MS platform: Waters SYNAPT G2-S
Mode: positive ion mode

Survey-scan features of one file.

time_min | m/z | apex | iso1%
6.96 | 136.076 | 1.4e3 | -
6.96 | 785.394 | 1.3e3 | -
6.96 | 222.169 | 1.1e3 | -
6.96 | 233.113 | 1.0e3 | -
6.96 | 759.563 | 8.5e2 | -
6.96 | 341.016 | 7.3e2 | -
7.02 | 112.112 | 2.8e3 | -
7.02 | 439.190 | 5.9e2 | -
7.10 | 534.293 | 6.2e3 | 18
7.10 | 361.062 | 5.6e3 | -
7.10 | 239.114 | 5.6e3 | -
7.10 | 317.092 | 3.8e3 | -
7.10 | 212.978 | 3.7e3 | -
7.10 | 381.251 | 3.4e3 | -
7.10 | 317.072 | 3.1e3 | -
7.10 | 174.124 | 2.7e3 | -
7.10 | 177.000 | 2.7e3 | -
7.10 | 558.292 | 2.1e3 | -
7.10 | 298.186 | 2.0e3 | -
7.10 | 252.170 | 1.9e3 | -
7.10 | 267.043 | 1.6e3 | -
7.10 | 518.318 | 1.2e3 | -
7.10 | 138.042 | 1.1e3 | -
7.10 | 663.460 | 7.9e2 | -
7.10 | 497.230 | 7.7e2 | -
7.10 | 164.128 | 7.7e2 | -
7.10 | 786.594 | 7.5e2 | -
7.10 | 184.091 | 7.2e2 | -
7.10 | 826.387 | 6.7e2 | -
7.10 | 483.216 | 6.6e2 | -
7.16 | 249.134 | 6.5e3 | -
7.16 | 268.163 | 6.2e3 | -
7.16 | 226.068 | 5.6e3 | -
7.16 | 360.176 | 5.2e3 | -
7.16 | 169.097 | 4.3e3 | -
7.16 | 228.170 | 4.3e3 | -
7.16 | 203.150 | 4.2e3 | -
7.16 | 214.093 | 4.1e3 | -
7.16 | 144.066 | 3.7e3 | -
7.16 | 308.217 | 3.4e3 | -
7.16 | 186.076 | 3.0e3 | -
7.16 | 237.134 | 2.9e3 | -
7.16 | 323.125 | 2.6e3 | -
7.16 | 285.136 | 2.2e3 | -
7.16 | 522.353 | 2.2e3 | -
7.16 | 126.055 | 2.2e3 | -
7.16 | 129.139 | 2.1e3 | -
7.16 | 497.342 | 2.1e3 | -
7.16 | 562.323 | 2.0e3 | -
7.16 | 568.337 | 1.8e3 | -
7.16 | 436.130 | 1.6e3 | -
7.16 | 796.521 | 1.6e3 | -
7.16 | 322.212 | 1.6e3 | -
7.16 | 168.065 | 1.5e3 | -
7.16 | 782.574 | 1.5e3 | 63
7.16 | 209.090 | 1.4e3 | -
7.16 | 190.143 | 1.4e3 | -
7.16 | 582.289 | 1.4e3 | -
7.16 | 225.064 | 1.3e3 | -
7.16 | 820.524 | 1.2e3 | -
7.16 | 409.281 | 1.2e3 | -
7.16 | 290.208 | 1.1e3 | -
7.16 | 194.118 | 1.1e3 | -
7.16 | 808.579 | 1.1e3 | -
7.16 | 176.066 | 1.1e3 | -
7.16 | 201.160 | 9.9e2 | -
7.16 | 251.044 | 9.8e2 | -
7.16 | 129.102 | 9.3e2 | -
7.16 | 112.896 | 9.2e2 | -
7.16 | 204.113 | 8.7e2 | -
7.16 | 849.453 | 7.9e2 | -
7.16 | 701.406 | 7.8e2 | -
7.16 | 216.090 | 6.7e2 | -
7.16 | 788.418 | 6.6e2 | -
7.16 | 673.341 | 6.0e2 | -
7.16 | 102.091 | 5.9e2 | -
7.24 | 125.071 | 7.1e3 | -
7.24 | 301.216 | 6.4e3 | -
7.24 | 355.263 | 6.0e3 | -
7.24 | 134.118 | 5.4e3 | -
7.24 | 168.086 | 3.4e3 | -
7.24 | 835.237 | 3.2e3 | -
7.24 | 113.108 | 2.8e3 | -
7.24 | 137.071 | 2.8e3 | -
7.24 | 468.281 | 2.5e3 | -
7.24 | 544.336 | 2.4e3 | 27
7.24 | 806.565 | 2.3e3 | -
7.24 | 663.451 | 2.2e3 | -
7.24 | 181.098 | 2.1e3 | -
7.24 | 585.283 | 2.0e3 | -
7.24 | 209.154 | 1.7e3 | -
7.24 | 213.123 | 1.7e3 | -
7.24 | 183.114 | 1.3e3 | -
7.24 | 530.303 | 1.2e3 | -
7.24 | 310.204 | 1.2e3 | -
7.24 | 252.052 | 1.1e3 | -
7.24 | 147.077 | 1.0e3 | -
7.24 | 546.347 | 1.0e3 | -
7.24 | 385.276 | 9.4e2 | -
7.24 | 688.200 | 6.7e2 | -
7.24 | 780.549 | 6.6e2 | -
7.24 | 503.103 | 6.1e2 | -
7.24 | 805.419 | 6.0e2 | -
7.30 | 323.194 | 6.5e3 | -
7.30 | 461.252 | 3.1e3 | -
7.30 | 189.135 | 3.1e3 | -
7.30 | 203.082 | 2.1e3 | -
7.30 | 102.055 | 1.8e3 | -
7.30 | 162.113 | 1.6e3 | -
7.30 | 176.128 | 1.2e3 | -
7.30 | 541.255 | 7.6e2 | -
7.38 | 148.133 | 2.6e3 | -
7.38 | 585.296 | 1.1e3 | -
7.38 | 156.150 | 8.9e2 | -
7.44 | 171.077 | 6.0e3 | -
7.44 | 159.065 | 3.2e3 | -
7.44 | 375.104 | 1.2e3 | -
7.50 | 111.056 | 2.4e3 | -
7.50 | 275.116 | 6.2e2 | -
7.50 | 214.039 | 5.5e2 | -
7.58 | 238.093 | 2.6e3 | -
7.58 | 188.005 | 1.9e3 | -
7.58 | 248.027 | 1.9e3 | -
7.58 | 205.046 | 1.5e3 | -
7.58 | 486.500 | 1.1e3 | -
7.58 | 194.022 | 8.9e2 | -
7.58 | 232.049 | 7.8e2 | -
7.58 | 168.067 | 3.3e2 | -
7.64 | 133.032 | 4.2e3 | -
7.64 | 108.012 | 1.9e3 | -
7.64 | 309.048 | 4.7e2 | -
7.72 | 303.232 | 8.7e2 | -
7.78 | 113.000 | 2.6e3 | -
7.78 | 541.260 | 1.0e3 | -
7.86 | 204.044 | 6.8e3 | -
7.86 | 433.246 | 4.9e3 | -
7.86 | 160.901 | 1.1e3 | -
7.86 | 286.178 | 4.6e2 | -
7.92 | 156.042 | 4.4e3 | -
7.92 | 124.024 | 2.6e3 | -
7.92 | 176.876 | 1.4e3 | -
7.92 | 260.075 | 8.3e2 | -
7.92 | 463.271 | 5.6e2 | -
7.98 | 634.313 | 4.7e3 | -
7.98 | 208.170 | 4.7e3 | -
7.98 | 318.191 | 2.8e3 | -
7.98 | 721.504 | 1.3e3 | -
7.98 | 256.965 | 1.3e3 | -
7.98 | 222.169 | 1.2e3 | -
7.98 | 550.629 | 1.2e3 | -
7.98 | 835.250 | 1.0e3 | -
7.98 | 365.158 | 9.9e2 | -
7.98 | 277.105 | 9.3e2 | -
7.98 | 536.161 | 5.3e2 | -
8.06 | 178.143 | 2.4e3 | -
8.06 | 428.187 | 1.6e3 | -
8.06 | 674.867 | 1.2e3 | -
8.06 | 180.102 | 1.2e3 | -
8.06 | 226.143 | 1.1e3 | -
8.06 | 717.364 | 6.7e2 | -
8.06 | 177.112 | 4.3e2 | -
8.12 | 305.124 | 6.4e3 | -
8.12 | 128.018 | 3.8e3 | -
8.12 | 826.992 | 3.0e3 | -
8.12 | 189.018 | 2.2e3 | -
8.12 | 111.092 | 1.6e3 | -
8.12 | 261.132 | 8.4e2 | -
8.12 | 181.170 | 7.1e2 | -
8.12 | 249.135 | 6.9e2 | -
8.12 | 154.049 | 6.9e2 | -
8.12 | 124.087 | 6.7e2 | -
8.12 | 325.160 | 6.0e2 | -
8.20 | 273.006 | 5.3e3 | -
8.20 | 415.996 | 5.1e3 | -
8.20 | 686.010 | 3.5e3 | -
8.20 | 812.029 | 3.0e3 | -
8.20 | 469.046 | 3.0e3 | -
8.20 | 290.983 | 2.1e3 | -
8.20 | 817.039 | 1.3e3 | -
8.20 | 834.012 | 1.1e3 | -
8.20 | 814.032 | 1.0e3 | -
8.20 | 453.949 | 9.5e2 | -
8.20 | 762.216 | 9.4e2 | -
8.20 | 439.194 | 6.3e2 | -
8.26 | 233.063 | 6.7e3 | -
8.26 | 292.201 | 6.3e3 | -
8.26 | 310.966 | 5.6e3 | -
8.26 | 344.032 | 4.6e3 | -
8.26 | 174.112 | 3.8e3 | -
8.26 | 281.049 | 3.1e3 | -
8.26 | 169.986 | 3.0e3 | -
8.26 | 326.941 | 2.6e3 | -
8.26 | 275.175 | 2.5e3 | -
8.26 | 835.236 | 1.9e3 | 48
8.26 | 289.985 | 1.1e3 | -
8.26 | 629.315 | 1.0e3 | -
8.26 | 313.296 | 9.6e2 | -
8.26 | 170.166 | 9.3e2 | -
8.26 | 459.955 | 8.0e2 | -
8.34 | 185.960 | 7.2e3 | -
8.34 | 160.097 | 6.3e3 | -
8.34 | 348.930 | 5.9e3 | -
8.34 | 473.934 | 5.1e3 | 13
8.34 | 364.903 | 4.6e3 | -
8.34 | 134.118 | 4.4e3 | -
8.34 | 129.102 | 3.6e3 | -
8.34 | 489.909 | 3.6e3 | -
8.34 | 332.956 | 3.5e3 | -
8.34 | 636.904 | 3.2e3 | -
8.34 | 620.930 | 2.9e3 | -
8.34 | 511.899 | 2.8e3 | -
8.34 | 495.924 | 2.7e3 | -
8.34 | 245.074 | 2.6e3 | -
8.34 | 156.149 | 2.0e3 | -
8.34 | 366.901 | 1.7e3 | -
8.34 | 479.951 | 1.7e3 | -
8.34 | 642.922 | 1.5e3 | -
8.34 | 638.904 | 1.4e3 | -
8.34 | 122.071 | 1.4e3 | -
8.34 | 242.158 | 1.3e3 | -
8.34 | 767.928 | 1.2e3 | -
8.34 | 245.234 | 1.1e3 | -
8.34 | 395.167 | 1.1e3 | -
8.34 | 316.982 | 1.0e3 | -
8.34 | 604.956 | 1.0e3 | -
8.34 | 187.957 | 9.1e2 | -
8.34 | 641.289 | 9.0e2 | -
8.34 | 374.041 | 8.9e2 | -
8.34 | 535.296 | 8.6e2 | -
8.34 | 724.964 | 6.5e2 | -
8.40 | 451.953 | 4.6e3 | -
8.40 | 435.978 | 4.5e3 | -
8.40 | 848.981 | 4.5e3 | -
8.40 | 129.139 | 4.2e3 | -
8.40 | 833.010 | 4.0e3 | -
8.40 | 112.112 | 3.5e3 | -
8.40 | 255.145 | 3.3e3 | -
8.40 | 701.981 | 3.1e3 | -
8.40 | 346.046 | 3.0e3 | -
8.40 | 171.149 | 2.4e3 | -
8.40 | 598.950 | 2.1e3 | -
8.40 | 203.150 | 1.7e3 | -
8.40 | 230.248 | 1.4e3 | -
8.40 | 295.001 | 1.3e3 | -
8.40 | 491.906 | 1.3e3 | -
8.40 | 144.048 | 1.1e3 | -
8.40 | 164.128 | 9.5e2 | -
8.46 | 189.134 | 3.9e3 | -
8.46 | 826.998 | 3.5e3 | -
8.46 | 834.235 | 3.3e3 | -
8.46 | 411.163 | 2.5e3 | -
8.46 | 287.243 | 2.3e3 | -
8.46 | 204.102 | 1.5e3 | -
8.46 | 828.997 | 1.4e3 | -
8.46 | 309.220 | 1.4e3 | -
8.46 | 169.133 | 1.2e3 | -
8.54 | 520.337 | 6.8e3 | 28
8.54 | 664.029 | 6.5e3 | -
8.54 | 241.079 | 6.2e3 | -
8.54 | 228.098 | 5.6e3 | -
8.54 | 148.004 | 5.4e3 | -
8.54 | 242.113 | 5.3e3 | -
8.54 | 369.176 | 5.1e3 | -
8.54 | 648.058 | 5.1e3 | -
8.54 | 522.353 | 4.0e3 | -
8.54 | 233.113 | 3.9e3 | -
8.54 | 400.021 | 2.9e3 | -
8.54 | 298.186 | 2.8e3 | -
8.54 | 782.566 | 2.7e3 | -
8.54 | 305.131 | 2.2e3 | -
8.54 | 412.246 | 1.6e3 | -
8.61 | 132.102 | 6.9e3 | -
8.61 | 215.102 | 6.1e3 | -
8.61 | 813.027 | 5.7e3 | -
8.61 | 167.082 | 4.8e3 | -
8.61 | 524.369 | 4.6e3 | -
8.61 | 366.213 | 4.5e3 | -
8.61 | 123.055 | 4.0e3 | -
8.61 | 544.338 | 4.0e3 | -
8.61 | 421.184 | 3.8e3 | -
8.61 | 127.039 | 3.5e3 | -
8.61 | 155.082 | 3.4e3 | -
8.61 | 568.337 | 3.1e3 | 48
8.61 | 291.155 | 3.0e3 | -
8.61 | 553.237 | 2.8e3 | -
8.61 | 482.198 | 2.7e3 | -
8.61 | 797.057 | 2.7e3 | -
8.61 | 766.345 | 2.2e3 | -
8.61 | 679.314 | 1.8e3 | -
8.61 | 666.332 | 1.5e3 | 144
8.69 | 184.073 | 6.7e3 | -
8.69 | 551.302 | 6.3e3 | 40
8.69 | 188.092 | 5.4e3 | -
8.69 | 419.141 | 5.4e3 | -
8.69 | 483.220 | 5.2e3 | -
8.69 | 408.231 | 4.7e3 | -
8.69 | 309.165 | 4.7e3 | -
8.69 | 292.117 | 4.2e3 | -
8.69 | 251.113 | 3.8e3 | -
8.69 | 225.123 | 3.2e3 | -
8.69 | 412.158 | 3.0e3 | -
8.69 | 197.092 | 3.0e3 | -
8.69 | 341.122 | 2.9e3 | -
8.69 | 355.158 | 2.6e3 | -
8.69 | 273.144 | 2.4e3 | -
8.69 | 243.096 | 2.4e3 | -
8.69 | 758.561 | 2.0e3 | -
8.69 | 169.097 | 1.5e3 | -
8.75 | 165.066 | 7.3e3 | -
8.75 | 463.135 | 5.7e3 | -
8.75 | 610.259 | 5.6e3 | -
8.75 | 291.069 | 5.5e3 | -
8.75 | 141.066 | 5.5e3 | -
8.75 | 159.028 | 4.1e3 | -
8.75 | 229.119 | 3.9e3 | -
8.75 | 350.120 | 3.7e3 | -
8.75 | 626.294 | 2.8e3 | -
8.75 | 126.055 | 2.7e3 | -
8.75 | 542.319 | 2.3e3 | -
8.75 | 546.349 | 2.3e3 | -
8.75 | 264.122 | 2.2e3 | -
8.75 | 243.170 | 1.7e3 | -
8.83 | 610.357 | 6.7e3 | -
8.83 | 442.169 | 5.5e3 | -
8.83 | 518.319 | 5.3e3 | -
8.83 | 324.128 | 5.1e3 | -
8.83 | 246.097 | 4.8e3 | -
8.83 | 468.186 | 3.7e3 | -
8.83 | 385.112 | 3.6e3 | -
8.83 | 453.207 | 3.5e3 | -
8.83 | 153.066 | 3.2e3 | -
8.83 | 558.294 | 3.2e3 | -
8.83 | 219.098 | 2.8e3 | -
8.83 | 562.325 | 2.8e3 | -
8.83 | 311.131 | 2.7e3 | -
8.83 | 228.117 | 2.6e3 | -
8.83 | 539.223 | 2.6e3 | -
8.83 | 560.309 | 2.5e3 | -
8.83 | 196.096 | 2.5e3 | -
8.83 | 158.081 | 2.0e3 | -
8.83 | 140.069 | 1.9e3 | -
8.90 | 234.133 | 6.3e3 | -
8.90 | 249.134 | 6.2e3 | -
8.90 | 209.092 | 6.1e3 | -
8.90 | 130.050 | 5.2e3 | -
8.90 | 240.232 | 5.1e3 | -
8.90 | 505.774 | 5.0e3 | 68
8.90 | 180.086 | 5.0e3 | -
8.90 | 306.118 | 4.4e3 | -
8.90 | 213.087 | 3.8e3 | -
8.90 | 259.130 | 3.5e3 | -
8.90 | 222.097 | 3.1e3 | -
8.90 | 199.108 | 2.7e3 | -
8.90 | 382.176 | 2.5e3 | -
8.90 | 268.263 | 2.1e3 | -
8.90 | 224.128 | 1.6e3 | -
8.96 | 158.129 | 6.1e3 | -
8.96 | 221.085 | 5.0e3 | -
8.96 | 217.118 | 4.2e3 | -
8.96 | 567.384 | 4.1e3 | -
8.96 | 123.092 | 4.0e3 | -
8.96 | 109.076 | 2.9e3 | -
9.04 | 408.055 | 6.4e3 | -
9.04 | 376.087 | 5.9e3 | -
9.04 | 282.066 | 4.9e3 | -
9.04 | 193.064 | 4.8e3 | -
9.04 | 154.134 | 3.5e3 | -
9.04 | 759.414 | 3.1e3 | -
9.04 | 312.111 | 2.9e3 | -
9.04 | 277.095 | 1.8e3 | -
9.04 | 125.017 | 1.8e3 | -
9.10 | 117.055 | 6.7e3 | -
9.10 | 458.250 | 4.3e3 | -
9.10 | 201.118 | 4.0e3 | -
9.10 | 255.091 | 3.3e3 | -
9.10 | 113.107 | 2.5e3 | -
9.10 | 220.106 | 2.0e3 | -
9.18 | 152.038 | 7.1e3 | -
9.18 | 185.056 | 5.8e3 | -
9.18 | 785.409 | 4.8e3 | -
9.18 | 194.154 | 1.8e3 | -
9.18 | 486.502 | 9.8e2 | -
9.25 | 235.119 | 6.8e3 | -
9.25 | 208.170 | 4.6e3 | -
9.25 | 283.123 | 4.2e3 | -
9.25 | 369.248 | 4.1e3 | -
9.25 | 147.077 | 3.8e3 | -
9.25 | 230.115 | 3.2e3 | -
9.25 | 310.175 | 2.6e3 | -
9.25 | 194.118 | 2.2e3 | -
9.25 | 355.070 | 2.1e3 | -
9.25 | 169.133 | 2.1e3 | -
9.25 | 230.248 | 2.0e3 | -
9.25 | 226.180 | 1.9e3 | -
9.25 | 158.118 | 1.7e3 | -
9.25 | 281.051 | 1.6e3 | -
9.25 | 209.154 | 1.5e3 | -
9.25 | 258.278 | 1.3e3 | -
9.25 | 171.149 | 1.2e3 | -
9.33 | 112.112 | 5.4e3 | -
